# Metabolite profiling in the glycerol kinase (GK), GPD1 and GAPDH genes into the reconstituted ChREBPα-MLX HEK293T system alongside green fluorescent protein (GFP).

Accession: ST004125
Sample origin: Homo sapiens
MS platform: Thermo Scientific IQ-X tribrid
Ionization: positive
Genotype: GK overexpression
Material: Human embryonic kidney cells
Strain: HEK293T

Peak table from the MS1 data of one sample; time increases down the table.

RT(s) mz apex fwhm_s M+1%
502 134.081 2.0e5 10 -
502 827.082 1.6e5 6 -
502 91.013 9.3e4 6 -
502 342.080 6.7e4 7 -
502 302.064 5.9e4 10 -
502 248.032 5.6e4 15 -
502 260.186 5.2e4 16 -
502 365.208 4.8e4 15 -
502 513.100 4.1e4 6 -
503 195.017 3.1e5 9 -
503 405.069 2.8e5 7 -
503 234.025 2.1e5 10 -
503 363.188 2.1e5 7 -
503 235.093 1.7e5 9 -
503 508.171 1.5e5 9 -
503 284.053 1.1e5 10 -
503 483.046 1.0e5 7 -
503 307.092 7.1e4 4 -
503 377.100 5.8e4 7 -
503 122.996 5.2e4 6 -
503 275.039 5.0e4 7 -
503 179.064 3.9e4 18 -
503 233.987 3.6e4 6 -
505 845.151 6.6e5 7 22
505 249.999 5.3e5 10 -
505 325.103 3.5e5 9 -
505 231.989 3.2e5 10 -
505 216.015 2.7e5 10 -
505 461.036 1.6e5 9 -
505 519.128 1.4e5 10 -
505 606.146 1.1e5 7 -
505 445.062 1.0e5 9 -
505 211.232 6.1e4 7 -
505 367.079 5.6e4 7 -
505 251.997 4.6e4 9 -
505 229.097 4.2e4 24 -
506 132.083 1.1e5 14 -
506 468.079 7.5e4 6 -
508 239.032 5.8e5 9 11
508 262.104 4.0e5 14 -
508 213.099 3.2e5 9 -
508 131.118 2.8e5 8 -
508 194.085 2.2e5 24 -
508 257.042 1.8e5 9 -
508 479.247 1.4e5 9 -
508 826.191 1.4e5 6 -
508 264.102 1.2e5 8 -
508 329.194 1.1e5 6 -
508 115.063 1.1e5 14 -
508 352.093 9.3e4 15 -
508 123.044 8.3e4 8 -
508 218.150 6.6e4 6 -
508 188.176 5.0e4 24 -
508 868.370 4.7e4 8 -
508 247.048 4.1e4 18 -
509 277.140 5.0e5 8 11
509 112.051 3.1e5 9 -
509 260.136 1.5e5 6 -
509 282.119 1.4e5 8 -
509 347.168 9.5e4 6 -
509 318.178 8.8e4 6 -
509 291.119 8.1e4 6 -
509 142.086 4.4e4 18 -
509 261.038 3.7e4 8 -
511 274.093 4.2e5 8 15
511 221.077 3.2e5 8 -
511 292.103 2.5e5 8 -
511 133.074 1.6e5 18 -
511 499.117 9.8e4 6 -
511 407.161 5.6e4 6 -
511 180.087 5.2e4 41 -
511 178.144 4.8e4 9 -
512 162.113 6.5e5 6 -
512 126.022 2.4e5 6 -
512 146.118 2.0e5 6 -
512 418.206 7.4e4 11 -
512 613.161 6.1e4 11 -
512 401.062 6.0e4 6 -
512 149.064 5.4e4 29 -
512 454.817 5.4e4 6 -
512 158.922 5.3e4 8 -
512 231.027 4.9e4 11 -
512 174.896 3.9e4 8 -
514 416.862 2.6e5 8 -
514 173.021 1.3e5 11 -
514 400.902 1.0e5 8 -
514 469.107 9.3e4 9 -
514 336.895 8.0e4 8 -
514 620.802 3.9e4 6 -
515 279.048 3.6e5 6 -
515 248.088 3.5e5 9 7
515 198.098 3.1e5 7 -
515 196.961 2.9e5 8 -
515 349.055 1.2e5 9 -
515 414.885 1.0e5 9 -
515 261.120 9.4e4 9 -
515 137.046 6.5e4 9 -
515 244.093 5.9e4 9 -
517 305.081 1.9e5 9 -
517 645.961 1.1e5 7 -
517 373.031 5.4e4 9 -
517 451.241 4.9e4 7 -
517 631.978 4.9e4 7 -
517 745.914 4.0e4 7 -
517 287.070 3.5e4 6 -
518 855.067 5.0e5 6 25
518 142.027 2.4e5 8 -
518 465.994 2.3e5 9 10
518 348.071 2.2e5 11 13
518 233.042 1.7e5 7 -
518 450.020 1.3e5 9 12
518 107.008 6.3e4 7 -
518 393.145 6.1e4 7 -
518 107.011 5.1e4 7 -
518 547.984 4.7e4 8 -
518 135.065 4.6e4 6 -
518 454.034 4.5e4 8 -
518 611.104 4.4e4 9 -
518 569.056 3.9e4 6 -
518 120.012 3.9e4 6 -
520 247.094 1.7e5 15 17
520 356.102 1.2e5 6 -
520 437.135 1.1e5 8 -
520 323.091 9.0e4 8 -
520 97.029 6.9e4 15 -
520 639.126 6.0e4 8 -
520 311.091 5.8e4 8 -
520 203.007 3.5e4 20 -
521 291.119 1.0e5 12 -
521 413.117 6.3e4 6 -
521 376.136 5.5e4 6 -
523 263.124 6.1e5 8 12
523 200.092 4.5e4 6 -
523 230.066 3.7e4 15 -
523 147.079 3.7e4 11 -
525 202.071 2.4e5 14 9
525 324.060 2.2e5 8 -
525 187.072 8.6e4 9 -
526 290.146 1.0e5 9 -
526 121.966 6.5e4 239 -
526 294.130 5.6e4 6 -
528 102.055 4.4e5 40 -
528 145.050 2.6e5 8 -
528 348.141 2.0e5 6 -
528 261.037 1.5e5 8 -
528 246.080 1.4e5 17 -
528 228.089 1.2e5 37 -
528 283.020 1.1e5 8 -
528 319.162 9.1e4 6 -
528 172.116 8.8e4 39 -
528 219.098 8.5e4 14 -
528 131.053 8.3e4 28 -
528 132.072 8.0e4 23 -
528 228.110 7.8e4 30 -
528 260.053 7.7e4 11 -
528 99.044 6.6e4 8 -
528 465.184 6.0e4 6 -
528 204.123 5.7e4 16 -
528 222.030 5.4e4 20 -
528 346.021 5.2e4 9 -
528 487.117 4.8e4 6 -
528 757.090 4.7e4 6 -
528 163.133 4.7e4 42 -
528 116.076 4.2e4 12 -
528 143.082 4.2e4 381 -
528 123.079 3.9e4 231 -
528 260.115 3.5e4 25 -
529 102.128 5.9e5 39 9
529 379.129 5.0e5 8 -
529 277.104 4.6e5 6 -
529 367.118 4.3e5 6 14
529 233.113 2.3e5 8 -
529 298.993 1.1e5 8 -
529 262.140 1.1e5 17 -
529 166.073 8.7e4 9 -
529 278.064 8.5e4 8 -
529 423.084 6.7e4 6 -
529 220.083 5.6e4 9 -
529 306.077 5.3e4 9 -
529 127.039 4.6e4 8 -
529 151.097 4.4e4 45 -
529 314.092 4.2e4 6 -
529 166.098 4.1e4 40 -
529 748.299 3.9e4 8 -
531 268.104 5.8e5 61 -
531 941.910 3.2e5 8 -
531 264.102 3.1e5 6 14
531 941.744 2.8e5 6 102
531 304.162 2.8e5 8 7
531 109.029 2.5e5 8 -
531 942.245 2.2e5 6 -
531 214.091 2.1e5 40 -
531 941.826 1.9e5 9 -
531 264.040 1.4e5 9 -
531 942.161 1.4e5 9 -
531 941.660 1.3e5 6 174
531 869.302 1.2e5 6 -
531 322.107 1.2e5 9 -
531 869.611 1.1e5 9 -
531 372.134 8.9e4 9 -
